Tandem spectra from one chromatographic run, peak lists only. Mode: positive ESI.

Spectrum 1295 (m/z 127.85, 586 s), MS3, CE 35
109.841 100

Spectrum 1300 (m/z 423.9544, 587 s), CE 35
309.753 2
310.963 18
312.123 3
328.837 6
383.415 22
384.053 100
400.485 4
401.434 12

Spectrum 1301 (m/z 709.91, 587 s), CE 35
443.798 36
586.947 48
594.965 29
595.914 84
663.380 23
664.329 37
687.122 43
691.631 100
699.849 9

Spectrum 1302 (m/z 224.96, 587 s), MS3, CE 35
182.867 10
183.872 100
201.725 28

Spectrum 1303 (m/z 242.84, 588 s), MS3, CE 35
224.941 100

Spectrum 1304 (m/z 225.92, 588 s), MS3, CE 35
184.874 100
202.241 3
202.844 20

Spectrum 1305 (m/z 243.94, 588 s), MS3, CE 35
225.949 100
229.571 2

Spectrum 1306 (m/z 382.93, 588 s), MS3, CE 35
337.010 100
354.846 36

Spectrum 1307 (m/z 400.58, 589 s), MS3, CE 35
174.325 100

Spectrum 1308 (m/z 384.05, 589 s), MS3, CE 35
337.914 100
355.837 25

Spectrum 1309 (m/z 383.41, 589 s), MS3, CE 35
337.283 21
338.073 100
355.356 10
356.030 29
373.584 3

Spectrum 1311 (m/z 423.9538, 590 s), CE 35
382.947 100
399.792 3

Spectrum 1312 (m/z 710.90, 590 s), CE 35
244.987 22
290.879 42
521.161 53
597.029 29
607.449 95
637.074 65
664.491 100
682.455 15
688.160 32

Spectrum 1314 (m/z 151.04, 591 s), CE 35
109.927 100
127.757 8
130.420 4
139.276 2

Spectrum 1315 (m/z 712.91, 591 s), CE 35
528.754 88
611.689 38
652.392 24
680.736 100
691.535 42
698.552 76

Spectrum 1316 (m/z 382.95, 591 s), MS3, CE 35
336.977 100
354.793 42
372.508 6

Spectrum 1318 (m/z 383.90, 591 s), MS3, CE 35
336.994 4
337.976 100
355.827 33

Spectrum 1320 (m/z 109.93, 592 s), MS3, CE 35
65.820 100
68.877 4
81.933 24

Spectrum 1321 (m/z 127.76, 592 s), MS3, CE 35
110.044 100

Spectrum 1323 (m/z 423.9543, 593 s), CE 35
309.061 3
310.108 11
310.980 3
327.768 3
382.971 100
400.458 19

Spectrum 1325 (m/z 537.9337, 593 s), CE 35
423.099 4
423.993 7
425.084 3
441.479 2
490.907 26
491.957 100
493.068 23
508.990 7
509.868 42
510.949 3

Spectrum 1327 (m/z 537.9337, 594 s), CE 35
425.002 4
425.939 7
426.973 3
492.995 61
493.947 100
495.043 6
510.221 3
510.988 20
511.860 33

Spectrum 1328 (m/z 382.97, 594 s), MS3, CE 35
336.951 100
354.879 37
372.667 3

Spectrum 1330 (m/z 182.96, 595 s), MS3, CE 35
126.920 11
138.902 100
155.012 22

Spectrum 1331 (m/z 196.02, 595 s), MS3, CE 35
133.534 36
149.967 15
151.851 100
167.736 41
185.775 17

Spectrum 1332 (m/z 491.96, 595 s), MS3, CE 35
377.119 5
378.015 10
379.030 3
396.038 2
418.024 100
419.024 21
436.189 29
437.065 3
454.094 5
464.008 19
465.007 7

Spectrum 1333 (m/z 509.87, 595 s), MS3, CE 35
454.078 7
482.130 6
492.011 100

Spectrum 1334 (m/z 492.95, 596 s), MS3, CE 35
379.133 7
396.859 3
418.970 100
420.080 5
436.931 20
438.166 3
464.944 16
483.072 2

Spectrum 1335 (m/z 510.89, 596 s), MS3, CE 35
474.118 4
482.311 4
493.008 100
501.173 5

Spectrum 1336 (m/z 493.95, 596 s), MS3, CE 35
379.256 4
380.005 5
398.822 3
417.895 6
419.174 14
419.984 100
421.062 2
436.937 2
438.007 20
439.079 9
456.121 2
466.084 10
483.790 5

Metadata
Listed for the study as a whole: food metagenome, blank sample
Acquired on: LTQ-FT (Thermo Fisher Scientific)
Sample: food: Tofu; organism: food metagenome
Dataset: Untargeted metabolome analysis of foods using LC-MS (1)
